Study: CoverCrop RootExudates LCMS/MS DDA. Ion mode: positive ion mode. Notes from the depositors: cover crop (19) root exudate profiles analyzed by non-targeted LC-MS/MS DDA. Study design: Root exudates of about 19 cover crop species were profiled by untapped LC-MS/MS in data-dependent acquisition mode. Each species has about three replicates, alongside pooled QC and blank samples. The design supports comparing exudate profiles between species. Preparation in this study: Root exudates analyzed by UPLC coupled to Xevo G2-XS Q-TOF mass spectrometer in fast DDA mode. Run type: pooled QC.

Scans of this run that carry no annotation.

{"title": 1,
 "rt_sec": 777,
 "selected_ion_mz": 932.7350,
 "peakList": [[117.097, 9], [177.120, 5], [203.094, 3], [221.136, 3], [221.151, 3], [263.926, 4], [289.157, 8], [291.090, 3], [301.270, 4], [309.196, 3], [348.245, 3], [384.009, 3], [417.363, 3], [423.225, 6], [449.334, 3], [508.714, 11], [529.324, 4], [570.377, 4], [654.978, 3], [671.451, 4], [727.472, 3], [864.605, 3], [865.616, 8], [887.677, 3], [888.676, 3], [889.225, 5], [907.144, 4], [932.731, 100]]}

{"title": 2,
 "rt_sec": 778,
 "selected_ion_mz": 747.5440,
 "peakList": [[69.066, 16], [119.059, 20], [133.085, 18], [184.046, 16], [185.057, 33], [225.110, 16], [281.158, 16], [303.136, 17], [315.243, 22], [362.033, 16], [365.276, 16], [394.187, 16], [400.327, 60], [415.952, 16], [423.208, 18], [433.106, 16], [455.196, 22], [470.409, 28], [489.342, 18], [515.375, 16], [548.266, 28], [569.517, 28], [587.485, 16], [601.636, 20], [703.481, 36], [712.361, 25], [719.471, 21], [747.534, 100]]}

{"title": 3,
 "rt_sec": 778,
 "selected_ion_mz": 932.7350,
 "peakList": [[85.108, 14], [89.066, 14], [173.159, 16], [175.092, 16], [175.144, 21], [220.126, 13], [265.164, 13], [281.113, 35], [313.207, 13], [341.341, 24], [357.230, 18], [399.773, 19], [482.363, 16], [561.489, 14], [562.351, 15], [562.384, 16], [573.363, 14], [601.413, 13], [657.360, 16], [700.979, 13], [737.572, 23], [744.474, 13], [796.348, 19], [804.357, 13], [865.634, 100], [887.663, 34], [888.689, 51], [890.116, 14]]}

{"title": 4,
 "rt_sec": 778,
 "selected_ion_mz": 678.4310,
 "peakList": [[117.089, 11], [135.125, 9], [175.153, 4], [176.136, 4], [202.134, 5], [204.164, 14], [262.192, 4], [263.234, 4], [277.178, 5], [292.168, 5], [324.180, 4], [338.078, 4], [365.307, 13], [367.185, 5], [373.046, 5], [373.326, 4], [397.165, 4], [422.271, 5], [423.212, 5], [445.385, 4], [537.487, 100], [538.484, 19], [538.515, 5], [539.490, 11], [608.443, 5], [611.066, 5], [637.927, 4], [660.343, 6]]}

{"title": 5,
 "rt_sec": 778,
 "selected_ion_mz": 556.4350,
 "peakList": [[60.043, 15], [94.062, 15], [108.088, 56], [133.084, 17], [136.074, 37], [137.074, 18], [154.081, 56], [154.089, 83], [155.095, 28], [172.096, 100], [172.106, 32], [190.109, 30], [247.062, 17], [303.189, 25], [323.682, 18], [435.191, 17], [458.331, 18], [462.454, 30], [475.431, 18], [495.293, 17], [498.183, 20], [515.261, 27], [537.361, 26], [538.432, 25], [538.449, 43], [538.468, 17], [539.437, 29], [539.455, 81]]}

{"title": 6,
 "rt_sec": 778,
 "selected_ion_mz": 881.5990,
 "peakList": [[264.841, 2], [311.309, 4], [343.681, 2], [378.228, 2], [423.226, 3], [461.286, 2], [469.194, 2], [517.607, 2], [521.360, 2], [540.436, 2], [541.385, 6], [571.381, 3], [736.548, 2], [760.221, 2], [800.965, 2], [823.452, 2], [835.554, 2], [852.592, 2], [863.667, 2], [881.593, 100]]}

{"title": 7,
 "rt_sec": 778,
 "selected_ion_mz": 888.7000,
 "peakList": [[123.082, 6], [133.095, 11], [161.090, 6], [161.115, 7], [205.085, 5], [263.143, 7], [329.152, 5], [341.339, 5], [383.922, 6], [444.101, 6], [488.384, 7], [565.507, 5], [629.496, 5], [641.447, 7], [657.472, 25], [710.780, 7], [718.452, 10], [734.489, 7], [736.873, 11], [788.334, 6], [803.473, 5], [805.214, 6], [806.984, 9], [822.135, 6], [844.645, 20], [844.673, 6], [871.686, 7], [888.691, 100]]}

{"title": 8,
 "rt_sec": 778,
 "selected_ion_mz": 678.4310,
 "peakList": [[59.053, 2], [117.085, 1], [117.094, 5], [151.020, 2], [175.131, 5], [215.166, 2], [233.175, 4], [254.247, 2], [262.113, 1], [291.225, 2], [367.284, 3], [401.268, 9], [405.344, 1], [423.276, 3], [455.270, 1], [481.392, 2], [533.383, 2], [537.485, 37], [538.483, 3], [538.507, 3], [557.291, 2], [567.290, 1], [571.785, 2], [596.931, 2], [622.490, 1], [638.401, 1], [675.843, 1], [678.441, 100]]}

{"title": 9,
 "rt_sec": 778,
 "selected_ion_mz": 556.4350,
 "peakList": [[89.060, 20], [134.087, 34], [142.082, 83], [142.089, 45], [151.077, 19], [154.081, 55], [154.092, 36], [172.090, 50], [172.099, 63], [172.104, 38], [182.081, 25], [190.106, 55], [195.125, 22], [233.084, 22], [242.160, 24], [256.072, 36], [275.112, 21], [296.179, 33], [331.339, 29], [341.806, 19], [365.350, 21], [380.392, 20], [490.428, 24], [515.210, 19], [521.436, 36], [529.320, 20], [538.450, 100], [538.468, 72]]}

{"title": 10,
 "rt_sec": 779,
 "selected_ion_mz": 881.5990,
 "peakList": [[114.967, 3], [117.091, 1], [181.171, 5], [272.983, 4], [345.152, 2], [362.214, 3], [408.345, 3], [445.022, 2], [445.343, 1], [595.567, 2], [640.189, 1], [734.271, 1], [742.571, 2], [744.513, 2], [765.471, 1], [789.395, 3], [797.447, 2], [801.583, 3], [818.529, 1], [837.557, 2], [852.912, 4], [859.450, 2], [865.052, 2], [877.383, 2], [881.594, 100]]}

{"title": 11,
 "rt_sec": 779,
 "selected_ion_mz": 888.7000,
 "peakList": [[59.049, 3], [89.064, 3], [117.088, 3], [118.095, 3], [133.090, 3], [191.130, 5], [257.255, 5], [263.150, 3], [309.194, 3], [341.345, 3], [385.380, 6], [392.027, 4], [523.361, 3], [552.151, 5], [566.638, 3], [575.357, 4], [580.504, 7], [597.340, 3], [758.783, 3], [761.489, 6], [801.571, 3], [821.632, 6], [822.598, 3], [843.590, 3], [843.635, 7], [860.599, 5], [870.640, 3], [888.695, 100]]}

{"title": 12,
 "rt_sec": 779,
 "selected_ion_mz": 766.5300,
 "peakList": [[115.072, 1], [117.098, 2], [173.120, 1], [183.103, 2], [269.261, 1], [331.214, 1], [394.360, 1], [395.214, 1], [409.276, 1], [412.246, 1], [419.303, 1], [423.198, 1], [459.554, 2], [468.221, 1], [508.180, 2], [590.515, 7], [590.538, 2], [628.800, 1], [633.913, 1], [638.872, 1], [681.452, 1], [704.541, 1], [720.439, 1], [721.408, 1], [721.459, 1], [766.538, 100]]}

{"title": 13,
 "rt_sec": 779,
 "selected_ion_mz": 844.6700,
 "peakList": [[87.048, 6], [177.109, 5], [177.119, 4], [221.146, 5], [341.344, 7], [341.360, 10], [342.342, 6], [435.209, 4], [451.331, 6], [495.038, 5], [513.700, 10], [540.160, 7], [624.537, 12], [658.277, 6], [658.396, 4], [670.442, 10], [724.505, 8], [760.493, 9], [781.774, 4], [785.891, 4], [787.504, 5], [796.965, 4], [799.647, 5], [800.547, 4], [800.616, 6], [810.152, 9], [812.513, 4], [844.672, 100]]}

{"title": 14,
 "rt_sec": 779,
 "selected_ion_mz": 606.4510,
 "peakList": [[109.105, 78], [115.948, 97], [136.039, 50], [143.097, 53], [160.118, 53], [229.045, 56], [285.158, 53], [299.288, 81], [321.126, 67], [324.181, 100], [336.182, 100], [345.089, 50], [387.209, 83], [407.348, 58], [439.348, 56], [462.345, 100], [478.235, 58], [521.371, 64], [522.153, 53], [532.369, 72], [535.345, 56], [545.442, 69], [547.285, 56], [547.481, 56], [563.456, 50], [567.335, 50], [571.389, 56], [571.467, 53]]}

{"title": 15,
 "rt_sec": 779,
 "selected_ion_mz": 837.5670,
 "peakList": [[83.085, 3], [214.145, 2], [230.108, 1], [275.163, 1], [276.191, 2], [278.154, 1], [357.079, 1], [359.083, 2], [377.318, 1], [389.254, 2], [399.848, 2], [439.205, 1], [472.276, 3], [483.307, 2], [549.486, 1], [563.359, 1], [563.808, 2], [586.963, 1], [678.441, 1], [686.298, 1], [719.322, 4], [719.456, 2], [774.480, 1], [786.183, 1], [795.022, 1], [803.031, 2], [819.446, 2], [837.568, 100]]}

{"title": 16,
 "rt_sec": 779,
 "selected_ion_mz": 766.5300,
 "peakList": [[117.056, 1], [278.208, 1], [330.965, 1], [333.191, 1], [351.916, 1], [437.320, 1], [475.297, 1], [498.339, 1], [590.509, 1], [590.533, 1], [591.536, 1], [599.336, 1], [646.520, 1], [651.293, 1], [695.349, 1], [699.259, 1], [700.513, 1], [709.438, 1], [721.463, 1], [731.087, 1], [749.697, 1], [750.521, 1], [766.539, 100]]}

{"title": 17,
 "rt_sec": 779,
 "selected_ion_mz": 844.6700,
 "peakList": [[133.087, 2], [162.017, 4], [221.135, 3], [341.342, 5], [342.342, 2], [369.099, 8], [389.224, 3], [540.752, 2], [568.343, 4], [612.398, 2], [631.501, 6], [644.742, 5], [648.345, 2], [674.424, 3], [717.426, 3], [744.528, 3], [760.467, 2], [760.491, 6], [773.645, 2], [777.576, 2], [787.806, 4], [799.654, 3], [800.618, 8], [800.762, 2], [803.901, 2], [817.472, 3], [830.587, 2], [844.675, 100]]}

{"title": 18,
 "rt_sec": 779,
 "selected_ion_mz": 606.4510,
 "peakList": [[142.083, 33], [151.147, 37], [210.076, 70], [234.164, 33], [297.190, 40], [317.128, 32], [333.275, 32], [380.267, 44], [397.332, 54], [427.337, 32], [433.906, 32], [438.253, 35], [462.351, 33], [492.060, 35], [495.281, 100], [528.420, 35], [548.317, 33], [549.501, 82], [566.453, 37]]}

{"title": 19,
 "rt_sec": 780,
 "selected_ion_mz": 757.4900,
 "peakList": [[89.055, 34], [133.085, 62], [175.147, 100], [181.974, 33], [275.162, 34], [289.099, 43], [291.221, 49], [319.697, 41], [320.304, 51], [357.344, 31], [385.377, 90], [393.316, 33], [404.347, 41], [424.240, 34], [458.281, 38], [508.187, 43], [521.276, 48], [545.469, 41], [615.411, 39], [668.504, 54], [699.435, 44], [699.978, 34], [712.502, 57], [712.556, 48], [717.243, 34], [740.507, 41], [750.207, 38], [751.194, 49]]}

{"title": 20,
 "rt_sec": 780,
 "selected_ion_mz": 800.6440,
 "peakList": [[71.084, 5], [89.067, 11], [131.100, 5], [133.084, 8], [186.127, 8], [216.954, 7], [337.237, 4], [342.357, 23], [353.213, 9], [387.248, 7], [397.252, 4], [401.183, 4], [410.277, 5], [423.228, 9], [485.959, 4], [488.320, 10], [560.392, 5], [579.354, 4], [586.353, 4], [625.882, 5], [633.311, 4], [657.353, 4], [711.547, 4], [755.598, 9], [757.569, 8], [782.074, 5], [782.474, 10], [800.644, 100]]}

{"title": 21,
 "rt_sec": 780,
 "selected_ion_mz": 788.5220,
 "peakList": [[104.105, 2], [232.162, 2], [245.134, 2], [303.197, 2], [315.271, 4], [357.237, 2], [374.889, 2], [409.269, 3], [429.229, 4], [442.185, 2], [474.405, 2], [489.289, 2], [511.395, 2], [538.410, 2], [550.497, 2], [567.180, 2], [614.454, 2], [632.517, 2], [657.229, 2], [675.292, 2], [683.495, 2], [704.393, 2], [731.429, 3], [747.383, 2], [755.688, 2], [764.538, 2], [771.744, 2], [788.528, 100]]}

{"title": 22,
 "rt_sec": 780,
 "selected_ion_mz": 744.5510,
 "peakList": [[109.107, 4], [121.101, 2], [175.141, 4], [325.341, 3], [351.277, 3], [532.498, 4], [550.521, 100], [551.524, 32], [568.526, 98], [569.523, 17], [569.541, 41], [608.906, 3], [652.524, 2], [708.547, 4], [709.566, 2], [716.953, 3], [726.548, 6]]}

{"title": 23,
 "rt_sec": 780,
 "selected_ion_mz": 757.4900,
 "peakList": [[117.060, 4], [133.086, 2], [177.110, 2], [221.087, 3], [263.188, 2], [266.176, 3], [274.713, 2], [282.062, 2], [341.016, 3], [371.970, 2], [382.167, 3], [433.341, 2], [437.247, 3], [441.254, 2], [468.321, 4], [475.293, 4], [503.460, 5], [553.335, 2], [557.327, 3], [617.557, 3], [627.443, 3], [678.920, 3], [712.569, 3], [714.426, 2], [730.345, 2], [730.482, 3], [747.907, 3], [757.492, 100]]}

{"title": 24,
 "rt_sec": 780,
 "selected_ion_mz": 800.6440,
 "peakList": [[117.093, 12], [117.098, 4], [133.084, 7], [133.096, 9], [139.143, 4], [204.093, 4], [221.084, 5], [253.296, 5], [297.314, 7], [302.711, 6], [311.179, 4], [353.129, 6], [401.231, 5], [426.312, 4], [459.273, 4], [465.469, 4], [496.281, 6], [503.332, 4], [525.958, 4], [555.361, 4], [613.429, 4], [632.513, 4], [738.147, 7], [750.993, 4], [756.560, 4], [756.601, 4], [798.619, 4], [800.645, 100]]}

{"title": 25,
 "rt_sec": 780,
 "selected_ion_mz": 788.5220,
 "peakList": [[175.034, 5], [233.175, 4], [233.194, 4], [276.198, 9], [291.236, 3], [357.250, 3], [385.370, 6], [409.278, 4], [424.219, 4], [435.241, 4], [477.404, 4], [478.314, 3], [498.348, 4], [528.275, 3], [550.515, 3], [550.532, 4], [557.407, 4], [562.234, 9], [562.338, 5], [568.537, 4], [591.432, 4], [617.491, 10], [687.344, 7], [696.226, 5], [758.456, 3], [775.466, 4], [784.013, 4], [788.511, 100]]}

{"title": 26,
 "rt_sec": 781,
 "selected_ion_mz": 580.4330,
 "peakList": [[93.073, 40], [100.117, 57], [149.092, 34], [201.128, 74], [265.120, 40], [300.260, 53], [302.077, 45], [325.087, 40], [338.335, 36], [341.031, 42], [402.022, 40], [423.239, 36], [429.289, 100], [433.239, 38], [434.431, 43], [437.097, 64], [440.201, 58], [453.228, 36], [457.358, 36], [467.284, 40], [474.999, 45], [535.298, 42], [539.396, 34], [556.696, 62], [562.458, 57], [563.444, 42]]}

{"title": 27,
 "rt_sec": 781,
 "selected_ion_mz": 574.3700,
 "peakList": [[81.073, 50], [83.088, 55], [95.084, 53], [189.003, 47], [191.137, 47], [193.081, 50], [210.221, 89], [230.149, 47], [237.224, 47], [262.194, 92], [319.060, 53], [335.315, 47], [346.279, 100], [373.231, 50], [389.291, 58], [441.390, 53], [469.276, 63], [489.372, 63], [493.292, 53], [517.227, 55], [565.248, 47]]}

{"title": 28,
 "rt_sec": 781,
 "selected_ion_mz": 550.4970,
 "peakList": [[67.059, 27], [95.083, 31], [111.074, 20], [123.119, 44], [138.140, 23], [152.156, 44], [176.988, 24], [195.167, 20], [211.195, 24], [213.201, 20], [227.243, 34], [228.213, 25], [272.136, 21], [283.263, 38], [291.229, 55], [299.303, 33], [305.195, 22], [307.320, 23], [324.323, 25], [365.172, 22], [365.265, 38], [372.241, 30], [405.243, 23], [424.996, 21], [443.270, 29], [491.385, 22], [533.489, 22], [550.504, 100]]}

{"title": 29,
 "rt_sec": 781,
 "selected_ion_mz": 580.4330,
 "peakList": [[109.101, 48], [164.927, 68], [181.082, 36], [205.106, 40], [211.100, 52], [299.196, 36], [310.331, 38], [389.258, 50], [393.258, 52], [412.354, 40], [477.198, 40], [487.066, 100], [499.500, 60], [500.461, 46], [537.424, 60], [562.432, 40], [563.316, 50]]}

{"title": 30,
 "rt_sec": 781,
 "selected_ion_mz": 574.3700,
 "peakList": [[97.104, 41], [119.083, 39], [121.098, 49], [135.106, 32], [135.114, 92], [141.127, 67], [155.183, 39], [165.165, 45], [219.208, 45], [261.127, 53], [319.097, 49], [328.168, 37], [333.187, 78], [387.205, 45], [390.656, 39], [392.299, 45], [392.391, 100], [403.237, 41], [426.381, 82], [456.373, 61], [457.331, 86], [476.315, 67], [484.382, 45], [513.417, 37], [533.237, 49], [564.534, 59]]}

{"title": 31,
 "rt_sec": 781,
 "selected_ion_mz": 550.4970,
 "peakList": [[99.078, 26], [121.111, 33], [153.054, 52], [156.178, 27], [169.029, 33], [172.079, 26], [179.106, 29], [185.159, 27], [210.153, 42], [212.135, 27], [216.151, 34], [224.129, 26], [226.147, 33], [227.209, 27], [230.218, 33], [269.171, 32], [295.278, 33], [331.278, 37], [359.284, 47], [380.258, 40], [383.120, 27], [397.113, 66], [420.297, 34], [432.391, 36], [449.311, 29], [507.384, 30], [532.482, 33], [550.500, 100]]}

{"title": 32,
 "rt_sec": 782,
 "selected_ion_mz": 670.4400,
 "peakList": [[58.047, 30], [168.127, 33], [283.264, 70], [311.301, 100], [402.403, 34], [524.433, 33], [551.472, 30], [583.308, 37], [614.353, 51], [653.562, 56], [658.144, 37]]}

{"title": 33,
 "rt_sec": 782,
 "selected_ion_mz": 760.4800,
 "peakList": [[140.072, 5], [263.052, 5], [304.096, 4], [346.138, 5], [346.162, 5], [347.173, 3], [351.216, 4], [355.292, 4], [363.229, 7], [374.308, 5], [380.207, 8], [390.262, 5], [456.251, 5], [477.985, 3], [490.363, 4], [508.382, 4], [511.298, 4], [559.357, 8], [573.445, 10], [577.499, 5], [585.327, 4], [586.348, 4], [618.339, 5], [630.393, 4], [642.457, 3], [654.164, 4], [737.474, 4], [760.490, 100]]}

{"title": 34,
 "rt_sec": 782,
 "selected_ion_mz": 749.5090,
 "peakList": [[101.096, 56], [137.057, 48], [171.096, 58], [210.132, 56], [210.145, 82], [252.199, 100], [259.148, 53], [301.194, 68], [307.282, 60], [311.222, 53], [359.215, 48], [365.211, 94], [378.160, 48], [411.202, 72], [443.662, 51], [533.423, 56], [541.438, 99], [570.340, 48], [581.356, 53], [589.269, 46], [623.407, 48], [649.486, 70], [658.506, 56], [672.474, 48], [690.480, 46], [700.984, 58], [704.513, 46], [731.462, 60]]}

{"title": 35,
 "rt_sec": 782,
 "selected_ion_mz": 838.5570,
 "peakList": [[255.191, 2], [256.098, 2], [279.211, 6], [337.262, 3], [358.075, 2], [452.289, 2], [462.432, 2], [467.321, 3], [520.179, 2], [549.286, 4], [608.326, 2], [611.057, 2], [626.140, 2], [636.568, 3], [668.437, 2], [682.883, 2], [696.842, 2], [721.993, 3], [729.600, 3], [733.464, 2], [749.585, 2], [755.555, 4], [796.973, 2], [804.561, 2], [805.493, 2], [809.151, 2], [838.558, 100]]}

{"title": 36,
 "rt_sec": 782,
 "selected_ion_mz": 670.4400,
 "peakList": [[117.087, 74], [250.895, 36], [283.266, 100], [291.225, 79], [311.295, 36], [330.250, 81], [335.220, 41], [379.234, 41], [389.252, 36], [399.297, 34], [427.318, 34], [434.444, 46], [446.849, 67], [485.419, 34], [524.175, 36], [527.684, 36], [540.917, 34], [572.476, 34], [605.276, 43], [607.371, 34], [620.411, 34], [624.360, 34], [624.376, 34], [627.258, 36], [630.345, 57], [651.005, 41], [651.116, 45], [662.345, 34]]}

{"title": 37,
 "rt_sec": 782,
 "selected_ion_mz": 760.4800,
 "peakList": [[112.071, 44], [164.003, 46], [184.076, 41], [184.088, 44], [280.124, 37], [346.137, 100], [347.134, 50], [355.193, 61], [376.132, 94], [377.223, 65], [407.779, 41], [439.977, 48], [458.277, 96], [459.286, 54], [462.380, 44], [489.355, 70], [558.324, 56], [560.308, 61], [571.465, 50], [601.504, 43], [602.387, 44], [612.386, 46], [669.466, 48], [678.963, 41], [715.467, 48], [720.324, 41], [742.457, 46], [745.958, 50]]}

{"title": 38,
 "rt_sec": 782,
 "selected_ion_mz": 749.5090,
 "peakList": [[101.075, 23], [235.176, 29], [248.077, 26], [289.221, 24], [307.174, 36], [417.289, 31], [425.216, 45], [463.241, 28], [464.351, 27], [469.346, 24], [473.969, 23], [516.453, 31], [517.144, 24], [558.141, 26], [565.322, 100], [581.273, 23], [687.499, 45], [704.115, 29], [705.837, 23], [710.192, 23], [721.478, 26], [732.550, 31], [732.570, 24], [744.749, 35]]}

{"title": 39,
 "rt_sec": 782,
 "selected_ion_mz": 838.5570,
 "peakList": [[117.090, 3], [131.072, 3], [249.061, 3], [273.195, 4], [311.116, 3], [356.277, 2], [414.829, 3], [510.245, 2], [518.263, 3], [536.332, 3], [562.375, 3], [639.419, 4], [650.519, 3], [713.459, 4], [725.006, 3], [729.100, 4], [748.251, 3], [756.488, 4], [761.389, 2], [776.492, 8], [794.460, 4], [802.440, 3], [821.598, 3], [823.171, 3], [838.552, 100]]}

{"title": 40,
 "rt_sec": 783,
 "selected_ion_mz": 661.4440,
 "peakList": [[111.082, 52], [133.089, 52], [195.006, 46], [231.061, 33], [300.117, 39], [311.108, 46], [317.853, 37], [333.238, 33], [335.111, 50], [339.156, 39], [373.259, 35], [373.273, 46], [383.205, 37], [389.249, 56], [400.025, 44], [448.395, 50], [489.346, 72], [490.356, 35], [493.304, 54], [520.359, 35], [526.807, 56], [532.322, 37], [543.239, 33], [557.473, 100], [569.322, 37], [601.485, 43], [602.402, 41], [628.409, 37]]}

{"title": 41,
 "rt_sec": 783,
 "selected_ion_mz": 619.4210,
 "peakList": [[175.128, 7], [181.091, 7], [217.100, 8], [268.952, 10], [280.179, 8], [293.181, 11], [300.372, 6], [328.205, 7], [333.203, 9], [351.221, 9], [351.741, 6], [356.368, 18], [363.902, 9], [373.763, 6], [376.244, 6], [423.171, 6], [487.262, 6], [511.831, 7], [532.857, 6], [537.221, 6], [544.168, 18], [557.107, 7], [559.287, 26], [573.448, 16], [576.221, 13], [600.731, 9], [601.391, 14], [619.417, 100]]}

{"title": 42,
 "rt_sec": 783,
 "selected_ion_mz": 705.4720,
 "peakList": [[117.097, 50], [133.073, 40], [163.141, 44], [206.115, 46], [237.149, 69], [283.133, 58], [287.106, 54], [299.265, 44], [323.115, 58], [327.156, 42], [353.277, 58], [367.228, 48], [419.237, 42], [443.322, 60], [471.372, 54], [476.295, 48], [547.124, 50], [557.392, 42], [564.343, 58], [564.499, 92], [565.514, 100], [621.390, 42], [633.528, 46], [649.355, 58], [660.384, 48], [668.959, 52], [669.429, 46], [691.940, 50]]}

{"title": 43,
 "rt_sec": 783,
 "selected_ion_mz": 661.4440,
 "peakList": [[108.092, 43], [177.108, 39], [215.178, 41], [219.062, 43], [249.157, 44], [250.181, 48], [263.127, 41], [271.833, 54], [279.076, 41], [307.047, 41], [362.231, 39], [371.240, 44], [422.300, 35], [447.207, 50], [472.385, 67], [488.736, 44], [489.360, 100], [505.403, 37], [535.061, 37], [549.324, 35], [551.336, 39], [552.022, 35], [553.847, 41], [576.788, 37], [579.275, 48], [604.316, 83], [621.403, 35], [622.431, 69]]}

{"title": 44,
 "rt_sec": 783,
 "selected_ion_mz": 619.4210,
 "peakList": [[87.040, 47], [99.080, 47], [165.087, 47], [212.241, 57], [219.071, 60], [246.144, 43], [322.191, 100], [337.218, 57], [363.216, 64], [385.118, 51], [391.286, 40], [445.329, 38], [487.470, 43], [536.143, 45], [543.473, 43], [556.362, 62], [559.273, 43], [572.475, 55], [587.073, 43], [596.715, 38], [604.133, 40]]}

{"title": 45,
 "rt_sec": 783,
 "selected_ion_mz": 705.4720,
 "peakList": [[118.096, 39], [125.101, 39], [135.102, 43], [174.121, 39], [300.932, 39], [308.149, 35], [350.279, 84], [351.075, 37], [353.274, 49], [364.904, 67], [399.188, 35], [422.271, 37], [487.435, 35], [504.376, 41], [512.326, 65], [563.520, 59], [564.509, 55], [574.466, 35], [583.407, 100], [587.463, 37], [624.955, 39], [642.022, 39], [645.494, 47], [645.538, 82], [647.445, 35], [650.901, 47], [660.428, 39], [670.945, 57]]}

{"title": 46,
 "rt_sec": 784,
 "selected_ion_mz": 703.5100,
 "peakList": [[97.007, 13], [115.087, 18], [118.086, 12], [175.135, 11], [180.900, 15], [209.126, 12], [227.176, 13], [279.154, 11], [294.138, 11], [371.114, 28], [429.215, 13], [447.225, 12], [467.376, 20], [497.428, 13], [549.492, 16], [550.498, 25], [563.516, 100], [575.880, 27], [587.435, 15], [589.453, 15], [615.494, 17], [620.514, 11], [620.990, 13], [643.531, 13], [662.954, 12], [670.439, 18], [686.527, 17], [694.436, 12]]}

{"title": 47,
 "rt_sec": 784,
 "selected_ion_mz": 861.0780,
 "peakList": [[251.195, 5], [384.992, 5], [399.767, 3], [483.450, 5], [531.292, 4], [637.224, 4], [653.394, 3], [718.443, 4], [787.576, 5], [788.548, 4], [788.599, 11], [801.803, 6], [813.026, 3], [813.607, 6], [821.870, 3], [838.461, 5], [861.081, 100]]}

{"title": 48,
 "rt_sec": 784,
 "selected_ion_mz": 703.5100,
 "peakList": [[81.074, 39], [157.121, 25], [191.073, 27], [233.178, 59], [237.226, 40], [261.168, 28], [261.256, 49], [358.155, 33], [429.937, 27], [432.279, 35], [463.319, 29], [466.333, 40], [467.382, 100], [475.367, 25], [532.111, 25], [549.506, 57], [562.517, 40], [563.419, 31], [563.490, 95], [563.511, 88], [572.293, 49], [576.245, 35], [621.428, 37], [635.375, 27], [663.995, 27], [686.040, 29], [691.082, 27], [691.196, 27]]}

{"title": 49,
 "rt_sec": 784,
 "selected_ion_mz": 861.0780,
 "peakList": [[215.142, 4], [311.229, 4], [346.174, 5], [353.149, 4], [435.377, 4], [443.320, 5], [455.260, 4], [522.279, 20], [558.220, 4], [576.474, 6], [582.520, 4], [583.340, 4], [587.432, 4], [594.955, 5], [640.267, 4], [693.464, 5], [731.642, 8], [742.469, 4], [776.469, 4], [798.491, 11], [817.754, 14], [839.989, 14], [843.540, 5], [844.499, 5], [845.169, 11], [861.071, 100]]}

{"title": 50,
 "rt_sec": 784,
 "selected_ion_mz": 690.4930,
 "peakList": [[123.118, 3], [309.707, 2], [483.802, 4], [549.438, 6], [549.486, 100], [550.474, 9], [550.493, 16], [558.543, 2], [690.502, 6]]}

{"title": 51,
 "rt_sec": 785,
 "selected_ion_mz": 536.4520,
 "peakList": [[89.066, 48], [99.117, 45], [133.088, 96], [134.089, 70], [159.120, 82], [190.008, 43], [202.989, 100], [207.032, 80], [218.885, 45], [223.066, 88], [281.042, 64], [281.068, 62], [295.010, 57], [297.094, 62], [307.204, 43], [319.216, 43], [341.023, 46], [352.221, 43], [363.232, 77], [411.201, 46], [413.815, 43], [414.827, 80], [457.342, 82], [458.353, 68], [495.261, 45], [495.302, 61], [495.368, 64], [536.458, 73]]}
